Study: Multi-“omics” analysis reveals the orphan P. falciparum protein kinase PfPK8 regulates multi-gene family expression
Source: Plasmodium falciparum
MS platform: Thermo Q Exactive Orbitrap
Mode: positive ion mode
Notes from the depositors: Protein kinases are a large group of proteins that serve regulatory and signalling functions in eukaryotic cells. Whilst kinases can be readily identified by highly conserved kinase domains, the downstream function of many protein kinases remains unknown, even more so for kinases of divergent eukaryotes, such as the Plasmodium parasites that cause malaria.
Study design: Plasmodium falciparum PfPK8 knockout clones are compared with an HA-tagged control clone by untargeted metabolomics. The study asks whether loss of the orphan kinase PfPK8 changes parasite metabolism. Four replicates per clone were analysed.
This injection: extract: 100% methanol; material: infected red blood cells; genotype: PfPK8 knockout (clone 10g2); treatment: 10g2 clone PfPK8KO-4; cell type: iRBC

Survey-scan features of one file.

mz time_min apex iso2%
760.729 4.05 2.4e6 -
769.555 4.05 2.0e6 -
767.541 4.07 2.0e6 -
756.554 4.08 3.2e7 -
716.520 4.08 5.1e6 -
87.623 4.08 4.1e6 -
87.175 4.08 2.4e6 -
760.585 4.10 2.5e8 -
758.569 4.10 8.0e7 -
786.600 4.10 5.7e7 -
732.553 4.10 4.7e7 -
746.568 4.10 2.6e7 -
774.600 4.10 1.8e7 -
730.535 4.10 8.5e6 -
742.536 4.10 6.5e6 -
714.506 4.10 4.2e6 -
728.521 4.10 3.9e6 -
704.522 4.10 3.8e6 -
773.587 4.10 3.5e6 -
771.572 4.10 2.1e6 -
706.538 4.11 9.3e6 -
744.550 4.11 8.9e6 -
87.399 4.11 3.6e6 -
87.735 4.11 2.2e6 -
87.511 4.11 1.9e6 -
719.541 4.13 5.2e6 -
721.556 4.16 2.9e6 -
678.507 4.16 1.5e6 -
760.469 4.17 1.7e6 -
764.604 4.19 2.9e6 -
223.064 4.19 2.7e6 -
734.569 4.20 5.1e7 11
762.595 4.20 4.2e7 -
745.554 4.20 4.2e6 -
623.194 4.20 1.5e6 -
718.537 4.22 1.2e7 -
641.741 4.22 2.1e6 -
190.144 4.22 1.6e6 -
432.238 4.23 1.4e7 6
748.582 4.23 8.7e6 -
416.215 4.23 1.6e6 -
720.551 4.25 7.1e6 -
715.116 4.26 1.5e6 -
675.871 4.28 2.5e6 -
690.325 4.28 1.9e6 -
661.200 4.28 1.7e6 -
692.522 4.28 1.5e6 -
685.031 4.29 2.6e6 -
665.863 4.29 2.4e6 -
656.305 4.29 2.4e6 -
651.412 4.29 2.4e6 -
760.701 4.29 1.6e6 -
627.064 4.29 1.6e6 -
626.953 4.29 1.6e6 -
646.632 4.29 1.6e6 -
695.661 4.29 1.4e6 -
217.143 4.29 1.4e6 -
671.090 4.31 2.6e6 -
627.698 4.31 2.1e6 -
680.764 4.31 1.8e6 -
645.109 4.31 1.4e6 -
415.211 4.32 5.9e6 -
685.431 4.32 2.5e6 -
632.202 4.32 2.2e6 -
658.714 4.32 2.2e6 -
651.189 4.32 2.1e6 -
676.029 4.32 2.0e6 -
646.520 4.32 2.0e6 -
663.119 4.32 1.9e6 -
660.973 4.32 1.6e6 -
689.537 4.32 1.5e6 -
618.993 4.32 1.4e6 -
636.403 4.34 4.3e6 -
627.798 4.34 2.7e6 -
670.979 4.34 2.7e6 -
623.395 4.34 2.7e6 -
623.295 4.34 2.1e6 -
680.985 4.34 2.1e6 -
671.526 4.34 2.0e6 -
622.062 4.34 1.9e6 -
649.511 4.34 1.7e6 -
631.899 4.34 1.7e6 -
705.223 4.34 1.7e6 -
641.006 4.36 3.5e6 -
656.415 4.36 3.5e6 -
658.615 4.36 2.8e6 -
671.925 4.36 2.6e6 -
675.759 4.36 2.6e6 -
636.602 4.36 2.3e6 -
623.095 4.36 1.8e6 -
693.735 4.36 1.8e6 -
690.434 4.36 1.7e6 -
650.112 4.36 1.7e6 -
632.583 4.36 1.4e6 -
681.100 4.36 1.4e6 -
645.308 4.37 3.3e6 -
676.228 4.37 3.0e6 -
663.020 4.37 2.7e6 -
654.012 4.37 2.7e6 -
666.199 4.37 2.7e6 -
